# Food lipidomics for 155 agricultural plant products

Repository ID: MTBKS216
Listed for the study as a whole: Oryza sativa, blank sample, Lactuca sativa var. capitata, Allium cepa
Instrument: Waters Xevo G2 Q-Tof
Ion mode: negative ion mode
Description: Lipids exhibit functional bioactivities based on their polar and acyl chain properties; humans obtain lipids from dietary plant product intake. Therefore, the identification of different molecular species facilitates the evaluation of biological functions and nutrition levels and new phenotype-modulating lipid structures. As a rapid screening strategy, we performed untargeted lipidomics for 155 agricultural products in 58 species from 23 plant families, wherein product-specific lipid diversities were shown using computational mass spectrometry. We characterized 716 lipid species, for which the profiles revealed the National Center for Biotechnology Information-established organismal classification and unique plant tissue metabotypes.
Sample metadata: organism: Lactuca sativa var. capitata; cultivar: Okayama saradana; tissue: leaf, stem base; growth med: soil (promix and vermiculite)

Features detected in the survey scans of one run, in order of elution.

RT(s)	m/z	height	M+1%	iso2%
728	159.975	1.5e2	-	-
728	148.054	1.5e2	-	-
728	322.712	2.0e2	-	-
729	669.456	3.9e2	-	-
729	136.055	2.2e2	-	-
729	693.452	6.6e2	-	-
729	485.281	2.9e2	-	-
729	106.043	2.3e2	-	-
730	144.884	4.9e2	-	-
730	139.009	1.9e2	-	-
730	288.757	1.7e2	-	-
730	187.942	2.5e2	-	-
730	146.964	2.4e2	-	-
730	226.896	2.5e2	-	-
730	146.881	1.9e2	-	-
730	734.459	1.9e2	-	-
730	120.058	1.5e2	-	-
731	158.977	4.9e2	-	-
731	673.457	2.6e2	-	-
731	670.447	2.3e2	-	-
731	182.842	1.8e2	-	-
731	201.960	1.8e2	-	-
732	197.813	2.2e2	-	-
732	320.718	3.1e2	-	-
732	144.888	2.5e2	-	-
733	124.057	2.0e2	-	-
733	729.401	1.6e2	-	-
733	187.948	3.9e2	-	-
733	144.884	3.9e2	-	-
734	669.452	4.9e2	-	-
734	127.053	3.4e2	-	-
734	120.059	1.5e2	-	-
735	201.960	2.2e2	-	-
735	699.494	1.5e2	-	-
735	693.457	6.8e2	-	-
735	669.446	5.0e2	-	-
735	106.046	2.1e2	-	-
735	142.885	2.0e2	-	-
735	136.049	1.7e2	-	-
735	123.059	3.8e2	-	-
735	187.944	3.0e2	-	-
736	182.844	1.5e2	-	-
736	134.038	2.3e2	-	-
736	139.007	2.0e2	-	-
736	324.710	1.8e2	-	-
736	694.451	4.2e2	-	-
736	109.040	5.8e2	-	-
736	158.977	4.3e2	-	-
736	756.453	1.6e2	-	-
736	938.534	1.6e2	-	-
737	142.882	3.9e2	-	-
737	696.478	3.4e2	-	-
737	231.934	2.1e2	-	-
737	130.041	2.0e2	-	-
737	127.051	1.9e2	-	-
737	146.971	1.8e2	-	-
738	697.473	4.4e2	-	-
738	124.055	2.6e2	-	-
738	951.511	1.5e2	-	-
738	691.418	2.0e2	-	-
739	180.842	6.6e2	-	-
739	673.488	3.7e2	-	-
739	142.887	1.9e2	-	-
739	245.954	1.5e2	-	-
739	791.413	3.4e2	-	-
739	182.838	1.6e2	-	-
740	672.461	5.2e2	-	-
740	938.516	2.4e2	-	-
740	694.456	3.5e2	-	-
740	673.476	3.5e2	-	-
740	485.277	1.7e2	-	-
740	134.038	2.9e2	-	-
740	182.841	1.8e2	-	-
741	138.069	1.7e2	-	-
741	137.012	1.6e2	-	-
741	197.812	2.1e2	-	-
742	158.976	4.6e2	-	-
742	123.058	2.6e2	-	-
742	756.445	2.8e2	-	-
742	694.460	2.7e2	-	-
742	791.417	1.8e2	-	-
743	322.714	4.1e2	-	-
743	320.713	2.3e2	-	-
743	195.806	1.8e2	-	-
743	139.011	1.7e2	-	-
743	187.946	1.5e2	-	-
743	485.287	2.1e2	-	-
743	696.468	5.1e2	-	-
744	144.885	3.1e2	-	-
744	195.813	3.0e2	-	-
745	322.714	3.4e2	-	-
745	669.446	2.4e2	-	-
745	953.488	2.1e2	-	-
745	322.720	2.8e2	-	-
745	106.042	2.2e2	-	-
745	121.027	1.5e2	-	-
746	219.846	4.8e2	-	-
746	694.449	2.2e2	-	-
746	112.043	2.8e2	-	-
747	697.482	4.9e2	-	-
747	148.054	2.2e2	-	-
747	696.466	4.5e2	-	-
747	952.504	3.9e2	95	43
747	758.467	2.6e2	-	-
747	320.722	2.2e2	-	-
748	939.537	4.8e2	-	-
748	669.458	2.6e2	-	-
748	144.882	3.2e2	-	-
748	182.838	2.0e2	-	-
748	485.283	2.0e2	-	-
748	106.040	1.7e2	-	-
749	952.516	3.0e2	-	-
749	819.529	3.0e2	-	-
749	938.528	6.5e2	-	-
749	100.936	5.3e2	-	-
749	694.454	2.9e2	-	-
749	755.414	1.7e2	-	-
749	696.478	5.2e2	-	-
749	146.967	4.0e2	-	-
749	286.756	2.4e2	-	-
749	144.884	2.8e2	-	-
749	127.052	2.5e2	-	-
749	670.444	1.6e2	-	-
750	673.474	2.0e2	-	-
750	693.444	6.9e2	-	-
750	951.502	6.1e2	-	-
750	320.720	2.4e2	-	-
750	939.529	3.3e2	-	-
751	324.711	1.4e2	-	-
751	106.048	2.2e2	-	-
751	756.438	2.3e2	-	-
751	697.490	3.5e2	-	-
752	158.979	4.9e2	-	-
752	150.072	1.6e2	-	-
752	187.945	1.8e2	-	-
752	697.478	4.4e2	-	-
752	142.882	2.1e2	-	-
753	694.447	6.3e2	-	-
753	124.057	2.1e2	-	-
753	122.039	2.0e2	-	-
753	324.716	1.7e2	-	-
753	698.457	1.6e2	-	-
753	187.940	1.5e2	-	-
753	137.039	1.8e2	-	-
753	106.041	1.9e2	-	-
753	158.975	5.5e2	-	-
753	100.936	5.0e2	-	-
753	197.809	2.2e2	-	-
754	124.051	4.0e2	-	-
754	127.055	1.6e2	-	-
754	146.965	2.9e2	-	-
754	763.454	1.6e2	-	-
754	694.457	3.3e2	-	-
754	120.057	2.0e2	-	-
755	100.933	3.2e2	-	-
755	691.416	2.6e2	-	-
755	696.460	5.1e2	-	-
755	138.021	2.4e2	-	-
755	142.883	4.0e2	-	-
755	130.044	1.8e2	-	-
755	123.059	1.6e2	-	-
756	137.008	5.4e2	-	-
756	669.450	4.6e2	-	-
756	673.482	2.2e2	-	-
756	146.967	4.0e2	-	-
756	670.442	2.4e2	-	-
756	134.037	1.6e2	-	-
757	100.939	3.4e2	-	-
757	124.057	3.0e2	-	-
757	157.932	1.6e2	-	-
757	112.045	1.5e2	-	-
758	144.882	4.6e2	-	-
758	324.718	1.7e2	-	-
758	322.716	2.5e2	-	-
758	187.945	1.9e2	-	-
758	137.014	1.7e2	-	-
758	127.051	1.6e2	-	-
758	110.040	1.5e2	-	-
759	732.440	1.5e2	-	-
759	698.472	1.5e2	-	-
759	136.054	2.3e2	-	-
759	100.936	4.9e2	-	-
760	691.420	2.6e2	-	-
760	121.044	1.6e2	-	-
760	106.043	3.2e2	-	-
760	758.452	1.5e2	-	-
760	123.058	2.1e2	-	-
760	670.458	1.8e2	-	-
761	219.843	3.7e2	-	-
761	107.025	2.5e2	-	-
761	157.938	2.3e2	-	-
761	124.054	2.0e2	-	-
761	670.446	3.5e2	-	-
761	142.882	1.9e2	-	-
761	201.960	1.6e2	-	-
762	697.483	4.6e2	-	-
762	322.713	3.6e2	-	-
762	769.426	1.9e2	-	-
763	673.477	3.9e2	-	-
763	139.005	2.0e2	-	-
